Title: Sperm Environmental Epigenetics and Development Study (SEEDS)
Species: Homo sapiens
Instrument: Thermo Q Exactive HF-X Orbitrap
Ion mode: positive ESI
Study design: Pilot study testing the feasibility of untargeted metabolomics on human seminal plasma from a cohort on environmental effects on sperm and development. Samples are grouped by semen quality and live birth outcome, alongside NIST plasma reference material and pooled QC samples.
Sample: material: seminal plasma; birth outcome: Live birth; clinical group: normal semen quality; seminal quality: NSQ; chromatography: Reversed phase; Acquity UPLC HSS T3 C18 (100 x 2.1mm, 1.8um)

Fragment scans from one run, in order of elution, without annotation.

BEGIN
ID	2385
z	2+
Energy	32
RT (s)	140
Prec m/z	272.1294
m/z;intensity
70.0653;146
84.0445;999
102.0548;156
110.0720;156
112.0868;145
129.0656;117
254.6127;320
255.1140;107
396.2040;144
397.1860;221
END

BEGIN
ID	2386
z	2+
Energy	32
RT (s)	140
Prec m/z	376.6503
m/z;intensity
84.0444;999
84.0808;262
102.0550;283
110.0718;306
227.0655;213
249.5972;220
369.6361;206
376.6510;355
378.6410;188
443.1643;215
END

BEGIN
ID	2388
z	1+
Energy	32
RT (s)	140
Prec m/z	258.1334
m/z;intensity
84.0447;229
86.0965;196
104.1071;638
125.0000;108
129.1024;81
130.0502;111
158.1179;347
212.1291;241
230.1389;83
258.1363;999
END

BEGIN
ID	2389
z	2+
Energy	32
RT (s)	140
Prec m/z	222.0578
m/z;intensity
84.0444;220
119.0494;87
121.0645;88
126.0554;76
138.0553;108
147.0461;70
213.0543;63
225.0429;999
227.0223;90
269.0443;104
END

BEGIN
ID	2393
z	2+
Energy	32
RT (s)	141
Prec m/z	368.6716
m/z;intensity
84.0444;999
84.0805;474
110.0713;667
129.1018;490
195.0822;408
241.0824;638
258.1088;421
352.1139;371
359.6662;701
368.6747;378
END

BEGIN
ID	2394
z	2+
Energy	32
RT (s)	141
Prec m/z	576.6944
m/z;intensity
84.0440;441
110.0709;609
476.1493;354
485.1542;531
531.6643;390
540.6701;840
541.1692;344
549.6818;999
550.1783;467
558.6785;607
END

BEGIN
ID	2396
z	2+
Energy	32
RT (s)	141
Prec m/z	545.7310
m/z;intensity
84.0446;122
84.0809;186
101.0710;92
110.0714;421
129.1023;208
195.0873;125
276.1544;94
472.2055;187
536.7266;112
545.7316;999
END

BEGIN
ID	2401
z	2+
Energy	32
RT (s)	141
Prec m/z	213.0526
m/z;intensity
70.0653;199
84.0445;999
102.0555;194
110.0713;558
130.0506;190
147.0779;184
151.1231;575
169.1333;224
183.9113;177
269.0452;353
END

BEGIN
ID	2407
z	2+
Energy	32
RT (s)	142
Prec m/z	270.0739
m/z;intensity
84.0444;836
102.0545;319
110.0724;143
130.0505;125
180.0654;147
239.0523;130
247.5637;999
248.0637;187
261.5613;241
302.7893;142
END

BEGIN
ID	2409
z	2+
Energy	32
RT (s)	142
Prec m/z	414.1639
m/z;intensity
84.0441;196
84.0807;350
283.1191;369
338.6400;455
339.1336;585
347.6458;920
348.1425;303
405.1576;928
405.6601;568
414.1586;999
END

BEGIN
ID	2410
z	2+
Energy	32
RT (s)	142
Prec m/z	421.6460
m/z;intensity
84.0446;499
84.0811;431
102.0548;253
110.0717;999
129.0657;325
129.1023;338
185.0933;289
340.1167;177
404.1376;181
413.1458;448
END

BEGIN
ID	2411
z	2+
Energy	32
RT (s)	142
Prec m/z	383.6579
m/z;intensity
70.0650;62
84.0442;72
84.0809;55
110.0711;81
116.0715;45
254.1248;45
335.1329;120
375.1427;57
383.6579;999
744.3234;45
END

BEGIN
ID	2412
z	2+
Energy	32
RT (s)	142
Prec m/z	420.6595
m/z;intensity
70.0656;120
84.0446;233
88.0395;130
110.0714;999
114.0556;129
156.0775;148
167.0817;125
185.0916;448
209.1409;117
213.0886;125
END

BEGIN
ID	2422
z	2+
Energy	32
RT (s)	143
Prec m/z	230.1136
m/z;intensity
82.0652;232
84.0444;401
110.0601;999
116.0708;207
128.0707;300
156.5871;796
165.5920;193
175.1191;537
286.1508;362
304.1616;243
END

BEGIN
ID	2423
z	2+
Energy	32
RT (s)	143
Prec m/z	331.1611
m/z;intensity
70.0289;385
72.0808;613
84.0808;185
129.1023;999
145.0609;214
226.1185;415
239.1500;187
240.1340;303
262.1407;230
373.1719;327
END

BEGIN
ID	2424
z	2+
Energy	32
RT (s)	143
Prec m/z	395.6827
m/z;intensity
72.0808;371
84.0445;566
84.0808;274
102.0550;273
129.1022;999
239.1499;229
240.1331;331
262.1395;380
337.1509;516
373.1735;405
END

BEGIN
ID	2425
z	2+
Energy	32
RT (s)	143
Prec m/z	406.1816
m/z;intensity
72.0808;253
84.0444;630
84.0806;280
102.0553;505
110.0715;779
129.1025;526
217.0814;214
397.1769;638
397.6713;596
406.1858;999
END

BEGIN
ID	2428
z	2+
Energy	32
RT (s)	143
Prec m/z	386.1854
m/z;intensity
72.0809;619
84.0445;435
84.0809;367
129.1023;999
134.0450;229
240.1342;355
262.1393;380
337.1492;555
355.1605;314
373.1723;423
END

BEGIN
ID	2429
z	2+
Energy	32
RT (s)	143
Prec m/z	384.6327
m/z;intensity
70.0652;582
84.0442;239
110.0711;352
251.0334;237
254.1231;648
327.1083;283
366.6230;551
367.1238;290
375.6284;999
376.1295;412
END

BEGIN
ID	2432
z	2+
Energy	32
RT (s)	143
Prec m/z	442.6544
m/z;intensity
70.0653;377
84.0448;270
88.0394;368
110.0714;999
112.0877;215
185.0934;286
211.0735;300
229.0837;362
253.0942;273
628.2401;202
END

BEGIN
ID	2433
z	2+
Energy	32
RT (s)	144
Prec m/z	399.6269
m/z;intensity
70.0652;999
87.0555;551
110.0714;602
116.0706;798
152.0716;801
196.0621;715
254.1235;838
293.5867;680
342.0999;966
391.1137;724
END

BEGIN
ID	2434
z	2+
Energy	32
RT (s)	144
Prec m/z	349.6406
m/z;intensity
74.0600;243
84.0447;271
88.0396;275
110.0714;999
120.0655;257
136.0392;304
140.0343;230
221.1031;246
249.0973;324
368.1570;230
END

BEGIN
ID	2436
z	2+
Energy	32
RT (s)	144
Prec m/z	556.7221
m/z;intensity
110.0713;374
112.0875;285
115.0865;204
255.1075;260
386.1794;266
414.1766;257
442.1670;302
528.2176;334
539.1917;222
556.7214;999
END

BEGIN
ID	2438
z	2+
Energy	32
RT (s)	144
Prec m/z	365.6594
m/z;intensity
70.0286;243
70.0653;999
87.0554;523
88.0397;298
116.0707;782
185.0552;336
272.1375;125
386.2098;143
501.2401;434
616.2625;160
END

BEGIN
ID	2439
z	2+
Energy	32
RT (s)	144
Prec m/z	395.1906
m/z;intensity
72.0808;619
84.0444;599
84.0809;346
102.0552;210
129.1024;999
240.1342;404
262.1399;410
337.1501;307
355.1610;601
373.1719;447
END

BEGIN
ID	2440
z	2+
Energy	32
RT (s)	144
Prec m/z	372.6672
m/z;intensity
70.0652;999
87.0552;339
88.0393;278
102.0556;125
116.0707;669
216.0965;173
326.1223;110
355.6415;212
386.2114;144
501.2429;314
END

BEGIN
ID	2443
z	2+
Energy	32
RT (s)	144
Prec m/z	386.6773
m/z;intensity
72.0808;667
84.0444;540
84.0808;398
110.0714;325
129.1023;999
240.1341;313
262.1399;329
337.1504;283
355.1608;497
373.1725;363
END

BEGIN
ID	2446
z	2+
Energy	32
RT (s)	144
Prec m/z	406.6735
m/z;intensity
72.0809;265
84.0444;411
84.0811;162
102.0550;336
129.1022;440
240.1339;157
355.1599;260
397.6682;999
398.1680;335
406.6739;954
END

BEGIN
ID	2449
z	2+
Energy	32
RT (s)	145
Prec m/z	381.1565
m/z;intensity
60.0446;181
70.0652;999
84.0445;98
88.0392;196
133.0607;369
163.0712;195
244.0926;238
260.1261;154
286.1288;94
502.1924;117
END

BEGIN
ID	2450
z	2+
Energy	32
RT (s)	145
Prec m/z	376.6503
m/z;intensity
60.0446;79
84.0444;386
84.0808;209
86.0964;191
102.0551;95
110.0714;999
129.1022;170
143.1181;234
195.0873;108
376.6499;217
END
